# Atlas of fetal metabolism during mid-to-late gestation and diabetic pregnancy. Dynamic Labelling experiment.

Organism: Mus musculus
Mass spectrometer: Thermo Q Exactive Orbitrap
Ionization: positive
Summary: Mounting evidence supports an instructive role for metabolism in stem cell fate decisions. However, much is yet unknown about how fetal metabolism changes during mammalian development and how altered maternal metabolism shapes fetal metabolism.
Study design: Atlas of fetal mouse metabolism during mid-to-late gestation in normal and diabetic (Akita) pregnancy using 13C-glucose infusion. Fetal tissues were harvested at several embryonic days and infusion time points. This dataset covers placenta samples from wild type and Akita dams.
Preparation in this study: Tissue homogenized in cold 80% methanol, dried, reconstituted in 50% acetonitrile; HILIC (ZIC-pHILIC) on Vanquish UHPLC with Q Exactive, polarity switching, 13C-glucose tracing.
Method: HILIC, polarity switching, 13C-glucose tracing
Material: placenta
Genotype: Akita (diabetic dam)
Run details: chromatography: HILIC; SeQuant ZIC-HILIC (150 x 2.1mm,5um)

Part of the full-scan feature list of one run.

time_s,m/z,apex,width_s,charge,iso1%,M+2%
241,113.0345,1.6e4,23,-,-,-
241,201.0864,1.4e4,36,-,-,-
241,306.8568,1.4e4,41,-,-,-
241,132.0557,1.3e4,26,-,-,-
241,173.0916,1.2e4,23,-,-,-
241,205.0466,1.0e4,16,-,-,-
241,296.1479,1.0e4,32,-,-,-
241,315.2266,8.8e3,13,-,-,-
241,258.2782,7.0e3,51,-,-,-
244,229.1538,7.8e4,36,1,10,-
244,158.1224,6.6e4,19,-,-,-
244,136.0212,5.1e4,153,-,-,-
244,298.1133,3.3e4,26,-,-,-
244,84.9116,3.1e4,93,-,-,-
244,141.1130,2.5e4,45,-,-,-
244,126.0660,2.4e4,29,-,-,-
244,191.1019,2.4e4,23,-,-,-
244,246.1326,1.9e4,32,-,-,-
244,211.0682,1.5e4,26,-,-,-
244,158.1060,1.5e4,23,-,-,-
244,322.8305,1.3e4,32,-,-,-
244,288.1429,1.2e4,29,-,-,-
244,196.0729,9.7e3,13,-,-,-
244,186.0754,9.6e3,39,-,-,-
244,112.8957,8.7e3,16,-,-,-
244,126.0548,7.6e3,84,-,-,-
247,137.0504,8.4e4,16,-,-,-
247,172.0598,5.0e4,23,-,-,-
247,119.0351,4.3e4,16,-,-,-
247,601.3316,2.0e4,29,-,-,-
247,227.0419,2.0e4,23,-,-,-
247,192.0861,1.9e4,20,-,-,-
247,86.9089,1.6e4,87,-,-,-
247,155.0446,1.5e4,16,-,-,-
247,143.0811,1.2e4,32,-,-,-
247,99.0442,1.0e4,20,-,-,-
247,114.0550,8.7e3,26,-,-,-
247,335.1950,7.0e3,117,-,-,-
250,110.0349,3.3e4,13,-,-,-
250,148.0600,2.8e4,20,-,-,-
250,106.0499,2.6e4,16,-,-,-
250,171.0759,2.2e4,20,-,-,-
250,280.1378,1.9e4,16,-,-,-
250,215.0936,1.7e4,16,-,-,-
250,262.1278,1.2e4,20,-,-,-
250,146.1647,1.2e4,23,-,-,-
250,338.8044,1.1e4,36,-,-,-
250,162.0544,1.1e4,19,-,-,-
250,435.9144,9.8e3,16,-,-,-
250,366.2087,9.7e3,16,-,-,-
250,105.0740,8.5e3,19,-,-,-
254,136.0753,9.1e4,16,-,-,-
254,268.1392,7.2e4,20,-,-,-
254,196.0963,6.2e4,36,-,-,-
254,94.0653,3.8e4,20,-,-,-
254,176.0370,3.2e4,16,-,-,-
254,227.1130,2.6e4,36,-,-,-
254,120.0442,2.5e4,16,-,-,-
254,222.0130,2.4e4,13,-,-,-
254,163.0861,2.4e4,13,-,-,-
254,158.0267,2.3e4,13,-,-,-
254,212.1050,2.0e4,64,-,-,-
254,206.0393,2.0e4,20,-,-,-
254,302.3041,1.9e4,20,-,-,-
254,220.9490,1.8e4,20,-,-,-
254,152.0468,1.7e4,46,-,-,-
254,174.0545,1.7e4,13,-,-,-
254,148.0964,1.0e4,29,-,-,-
257,146.0594,6.1e4,16,-,-,-
257,213.1225,3.3e4,39,-,-,-
257,129.0656,3.0e4,23,-,-,-
257,133.0986,2.8e4,23,-,-,-
257,176.0653,2.6e4,13,-,-,-
257,304.2984,2.6e4,23,-,-,-
257,320.2051,1.8e4,29,-,-,-
257,231.0733,1.7e4,13,-,-,-
257,244.1105,1.5e4,20,-,-,-
257,208.0596,1.2e4,13,-,-,-
257,316.1740,1.1e4,23,-,-,-
260,300.2885,5.1e4,23,-,-,-
260,212.9567,4.3e4,23,-,-,-
260,144.0928,3.9e4,20,-,-,-
260,174.1120,3.7e4,13,-,-,-
260,514.3097,2.6e4,13,-,-,-
260,232.0313,2.5e4,16,-,-,-
260,232.0399,1.8e4,20,-,-,-
260,87.0937,1.5e4,13,-,-,-
264,157.0604,4.8e4,16,-,-,-
264,421.1717,4.3e4,23,-,-,-
264,84.0803,2.5e4,19,-,-,-
264,266.0527,2.1e4,16,-,-,-
270,102.0551,7.8e4,12,-,-,-
270,152.0538,6.6e4,16,-,-,-
270,100.1115,6.1e4,13,-,-,-
273,102.0906,5.8e4,18,-,-,-
276,85.0253,5.5e4,15,-,-,-
294,365.2268,8.9e4,15,-,-,-
303,282.8385,5.2e4,32,-,-,-
306,245.1850,5.8e4,22,-,-,-
306,276.1947,3.9e4,58,-,-,-
